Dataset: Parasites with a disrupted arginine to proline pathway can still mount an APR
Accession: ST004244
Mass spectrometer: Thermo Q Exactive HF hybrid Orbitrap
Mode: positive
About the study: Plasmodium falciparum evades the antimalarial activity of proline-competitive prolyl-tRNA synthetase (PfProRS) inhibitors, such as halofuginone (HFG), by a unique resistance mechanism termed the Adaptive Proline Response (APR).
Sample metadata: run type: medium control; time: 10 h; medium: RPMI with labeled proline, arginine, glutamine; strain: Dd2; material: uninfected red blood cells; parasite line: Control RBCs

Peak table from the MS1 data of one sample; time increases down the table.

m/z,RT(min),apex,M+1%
191.040,8.25,1.6e6,-
196.057,8.26,2.7e6,-
88.058,8.26,1.8e6,4
151.090,8.26,1.5e6,-
84.044,8.26,1.1e6,6
105.084,8.26,5.1e5,-
151.048,8.26,4.3e5,-
207.014,8.26,2.6e6,7
208.133,8.26,8.7e5,16
169.058,8.26,3.6e6,5
190.049,8.26,3.0e6,-
222.988,8.26,2.5e6,6
185.032,8.26,1.8e6,6
148.080,8.26,1.1e6,11
396.055,8.26,6.5e5,-
156.064,8.26,6.2e5,-
230.003,8.26,5.9e5,-
380.081,8.26,5.9e5,-
401.072,8.26,5.2e5,-
157.049,8.26,5.0e5,-
134.063,8.27,6.3e5,-
385.098,8.27,4.1e5,-
71.062,8.28,1.1e6,-
158.027,8.28,2.0e6,-
216.085,8.28,1.2e6,-
102.128,8.28,1.1e6,-
161.031,8.29,1.1e6,-
187.225,8.29,1.1e6,-
144.982,8.29,7.1e5,-
198.185,8.30,3.6e6,-
196.170,8.30,2.7e6,-
196.057,8.30,1.8e6,-
133.061,8.30,8.6e5,-
71.062,8.30,2.0e6,6
90.977,8.30,5.3e5,-
177.005,8.30,1.5e6,16
355.166,8.30,4.5e5,17
192.979,8.32,9.3e5,-
118.065,8.32,6.1e5,-
74.096,8.33,3.7e6,-
71.062,8.33,1.5e6,-
141.000,8.33,6.7e5,9
198.185,8.34,3.6e6,-
186.112,8.34,3.0e6,-
196.170,8.34,2.8e6,-
241.095,8.34,7.2e5,-
225.121,8.34,6.3e5,9
118.086,8.34,5.2e5,-
278.080,8.34,4.4e5,9
248.164,8.34,1.8e6,13
152.093,8.35,3.1e6,-
147.076,8.36,1.5e6,-
204.142,8.36,1.3e6,-
135.067,8.36,1.2e6,-
299.043,8.36,1.1e6,-
130.050,8.36,8.6e5,-
152.093,8.36,2.4e6,-
206.140,8.36,4.1e5,15
196.170,8.37,3.0e6,-
100.076,8.37,3.0e6,-
158.027,8.37,2.0e6,-
102.128,8.37,1.2e6,-
134.045,8.37,1.1e6,-
148.060,8.37,6.4e5,-
118.086,8.37,6.1e5,-
90.977,8.37,5.8e5,-
133.061,8.37,5.1e5,-
216.085,8.37,1.2e6,-
118.071,8.37,5.3e5,-
100.076,8.38,2.9e6,-
190.107,8.38,1.3e6,-
130.050,8.38,7.4e5,-
184.986,8.38,4.7e5,-
102.128,8.39,1.0e6,-
196.170,8.39,2.8e6,-
247.159,8.39,5.1e5,-
195.088,8.39,5.1e5,-
148.060,8.40,5.5e5,-
158.027,8.40,1.7e6,-
216.085,8.40,1.0e6,-
135.067,8.40,6.8e5,-
190.107,8.41,3.2e6,9
228.063,8.41,1.4e6,-
210.089,8.41,4.7e5,-
100.076,8.43,2.7e6,-
74.096,8.44,3.3e6,-
170.032,8.46,8.2e5,-
105.104,8.47,2.0e6,6
207.207,8.48,9.6e5,-
136.048,8.51,3.6e6,-
172.031,8.51,1.8e6,-
102.128,8.51,1.1e6,-
199.157,8.51,1.8e6,40
152.022,8.51,1.6e6,-
161.136,8.51,1.1e6,-
207.988,8.51,4.0e5,-
100.076,8.51,3.1e6,-
194.154,8.52,4.3e5,-
90.055,8.53,1.9e6,-
263.146,8.53,3.6e6,11
133.074,8.53,1.9e6,-
176.041,8.53,1.2e6,-
307.109,8.53,9.7e5,-
438.179,8.53,8.9e5,-
114.066,8.53,4.6e5,-
172.031,8.54,2.3e6,-
416.197,8.54,1.2e6,13
192.014,8.54,1.1e6,-
323.083,8.54,6.2e5,-
301.101,8.54,4.3e5,-
454.153,8.54,4.1e5,-
158.027,8.54,1.8e6,-
198.185,8.54,3.8e6,16
100.076,8.54,3.0e6,-
184.985,8.54,1.6e6,-
171.036,8.54,1.3e6,-
196.170,8.55,3.0e6,-
198.053,8.55,6.7e5,-
118.086,8.55,6.5e5,-
152.022,8.56,1.5e6,-
102.128,8.56,1.1e6,-
239.106,8.56,2.2e6,-
124.087,8.56,1.8e6,-
139.988,8.57,5.2e5,-
133.080,8.57,3.6e6,-
100.076,8.57,2.7e6,-
313.147,8.57,4.0e5,-
124.087,8.59,1.6e6,-
117.068,8.59,1.1e6,-
102.128,8.59,1.0e6,-
291.166,8.59,5.1e5,-
74.096,8.59,3.8e6,-
199.056,8.59,1.6e6,-
187.225,8.60,1.2e6,-
102.128,8.61,1.0e6,-
161.136,8.61,1.4e6,-
117.068,8.61,8.8e5,-
118.086,8.61,7.5e5,-
357.141,8.61,4.9e5,16
140.996,8.61,4.7e5,-
239.106,8.62,1.7e6,-
124.087,8.62,1.7e6,-
440.138,8.62,1.4e6,52
130.159,8.62,7.0e5,-
139.988,8.62,5.8e5,-
288.289,8.62,5.3e5,-
341.168,8.62,5.3e5,17
195.088,8.62,5.2e5,-
196.170,8.62,3.0e6,-
158.027,8.63,1.4e6,-
161.100,8.63,2.0e6,-
199.056,8.64,1.8e6,-
186.981,8.64,8.9e5,-
117.068,8.64,6.9e5,6
184.985,8.64,2.4e6,-
102.128,8.64,1.2e6,-
144.982,8.64,8.5e5,-
172.133,8.64,5.8e5,-
146.980,8.64,4.0e5,-
196.170,8.66,3.0e6,-
100.076,8.66,2.8e6,-
158.027,8.66,1.8e6,-
216.063,8.66,1.3e6,5
143.959,8.66,9.3e5,4
105.110,8.67,1.0e6,-
141.000,8.67,5.6e5,-
100.076,8.68,2.9e6,-
170.033,8.68,1.9e6,-
118.065,8.68,5.6e5,-
163.133,8.68,4.1e5,-
158.027,8.68,1.8e6,-
118.086,8.69,9.1e5,-
199.189,8.69,5.8e5,-
74.096,8.69,3.4e6,-
141.000,8.69,5.9e5,-
196.170,8.70,3.0e6,-
102.128,8.70,1.1e6,-
255.100,8.70,9.9e5,10
139.988,8.70,5.8e5,-
100.076,8.70,3.0e6,-
140.996,8.72,4.1e5,-
143.959,8.72,7.9e5,-
196.170,8.73,3.0e6,-
184.986,8.73,1.9e6,-
262.164,8.73,7.0e5,16
172.133,8.73,6.1e5,-
100.076,8.74,2.9e6,-
139.988,8.74,5.6e5,-
151.035,8.74,1.9e6,-
124.087,8.74,1.2e6,-
118.086,8.74,8.7e5,-
144.982,8.74,7.3e5,-
210.089,8.74,5.2e5,13
140.996,8.74,4.1e5,5
158.027,8.75,1.4e6,-
172.133,8.75,1.2e6,-
202.144,8.75,1.1e6,-
141.000,8.75,5.5e5,-
105.111,8.76,5.3e5,-
160.133,8.76,2.3e6,-
